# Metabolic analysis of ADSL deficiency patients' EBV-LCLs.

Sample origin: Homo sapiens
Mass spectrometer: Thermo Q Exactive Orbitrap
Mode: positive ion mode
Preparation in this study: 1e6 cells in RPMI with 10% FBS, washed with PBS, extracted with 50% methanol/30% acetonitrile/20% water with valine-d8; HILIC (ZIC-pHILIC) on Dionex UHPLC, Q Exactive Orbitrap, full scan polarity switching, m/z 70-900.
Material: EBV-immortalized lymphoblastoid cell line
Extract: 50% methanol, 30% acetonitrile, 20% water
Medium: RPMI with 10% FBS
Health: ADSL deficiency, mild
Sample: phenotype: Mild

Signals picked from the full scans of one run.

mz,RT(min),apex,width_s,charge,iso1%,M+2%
290.160,15.54,7.5e4,8,-,-,-
260.880,15.56,1.4e5,202,-,-,-
211.133,15.56,7.2e4,55,-,-,-
117.102,15.62,7.8e4,38,-,-,-
118.091,15.62,7.4e4,14,-,-,-
155.070,15.66,7.5e4,37,-,-,-
98.060,15.66,7.3e4,84,-,-,-
141.051,15.68,1.9e5,230,-,-,-
124.041,15.68,8.3e4,52,-,-,-
175.109,15.71,3.6e5,20,-,-,-
153.091,15.73,1.0e5,286,-,-,-
175.092,15.75,1.1e5,13,-,-,-
452.394,15.75,8.9e4,6,-,-,-
388.202,15.75,7.6e4,11,-,-,-
268.154,15.75,7.2e4,167,-,-,-
537.165,15.75,7.2e4,38,-,-,-
292.198,15.77,1.0e5,13,-,-,-
304.212,15.77,8.4e4,137,-,-,-
150.037,15.77,7.7e4,11,-,-,-
70.064,15.79,1.2e5,14,-,-,-
284.186,15.79,8.3e4,25,-,-,-
223.133,15.79,8.1e4,133,-,-,-
130.098,15.81,6.3e5,18,-,-,-
197.101,15.81,3.7e5,16,-,-,-
349.231,15.81,2.6e5,10,-,-,-
219.083,15.81,1.7e5,14,-,-,-
610.183,15.81,8.3e4,172,-,-,-
166.053,15.81,7.2e4,11,-,-,-
158.092,15.83,4.8e5,19,-,-,-
98.984,15.83,4.0e5,18,-,-,-
175.142,15.83,3.3e5,16,-,-,-
368.196,15.83,2.8e5,13,-,-,-
175.129,15.83,2.8e5,14,-,-,-
175.134,15.83,2.3e5,8,-,-,-
139.050,15.83,1.2e5,9,-,-,-
221.138,15.83,9.5e4,145,-,-,-
209.154,15.83,9.2e4,135,-,-,-
70.065,15.83,7.4e4,15,-,-,-
175.113,15.85,7.8e5,19,-,-,-
212.106,15.85,1.9e5,174,-,-,-
372.186,15.85,9.0e4,212,-,-,-
179.128,15.85,7.3e4,147,-,-,-
175.098,15.87,3.3e5,5,-,-,-
175.104,15.87,1.4e5,10,-,-,-
175.136,15.87,1.3e5,13,-,-,-
167.082,15.87,1.3e5,135,-,-,-
175.144,15.89,2.9e5,14,-,-,-
127.098,15.89,2.0e5,25,-,-,-
212.128,15.89,1.6e5,123,-,-,-
145.108,15.92,1.6e5,23,-,-,-
257.933,15.92,8.9e4,11,-,-,-
175.054,15.94,1.7e5,19,-,-,-
174.113,15.94,1.4e5,402,-,-,-
139.050,15.94,1.4e5,6,-,-,-
166.065,15.94,1.3e5,203,-,-,-
187.097,15.94,7.2e4,96,-,-,-
212.087,15.96,2.2e5,13,-,-,-
267.159,15.96,9.7e4,191,-,-,-
165.068,15.98,1.1e5,15,-,-,-
828.589,15.98,8.4e4,10,-,-,-
264.159,15.98,7.8e4,227,-,-,-
271.166,15.98,7.5e4,29,-,-,-
139.050,16.02,1.6e5,25,-,-,-
709.648,16.02,1.4e5,25,-,-,-
710.507,16.02,9.9e4,25,-,-,-
208.108,16.02,7.6e4,121,-,-,-
211.133,16.04,7.3e4,43,-,-,-
621.193,16.06,9.9e4,10,-,-,-
214.107,16.06,7.8e4,60,-,-,-
189.135,16.08,6.1e5,14,-,-,-
98.984,16.11,4.0e5,13,-,-,-
212.064,16.11,7.8e4,38,-,-,-
180.044,16.13,9.1e5,310,-,-,-
828.589,16.17,9.1e4,28,-,-,-
143.011,16.21,8.7e4,252,-,-,-
262.144,16.21,7.5e4,46,-,-,-
103.087,16.21,7.3e4,65,-,-,-
212.109,16.23,8.1e4,114,-,-,-
181.048,16.23,7.6e4,236,-,-,-
138.091,16.23,7.2e4,138,-,-,-
97.991,16.25,8.0e5,307,-,-,-
337.899,16.28,1.7e5,14,-,-,-
98.984,16.30,4.0e5,11,-,-,-
354.926,16.30,8.7e4,9,-,-,-
223.097,16.32,9.8e4,278,-,-,-
218.186,16.34,3.4e5,47,-,-,-
184.133,16.40,7.8e4,127,-,-,-
162.984,16.42,1.2e5,188,-,-,-
98.984,16.44,4.5e5,5,-,-,-
130.967,16.44,7.5e4,80,-,-,-
235.137,16.47,7.3e4,79,-,-,-
621.318,16.51,1.2e5,34,-,-,-
139.050,16.55,1.5e5,89,-,-,-
173.081,16.55,1.3e5,294,-,-,-
156.077,16.55,7.2e4,43,-,-,-
218.110,16.57,1.5e5,167,-,-,-
98.984,16.59,4.6e5,8,-,-,-
179.010,16.61,8.3e4,36,-,-,-
157.029,16.63,2.3e5,254,-,-,-
277.199,16.63,7.6e4,133,-,-,-
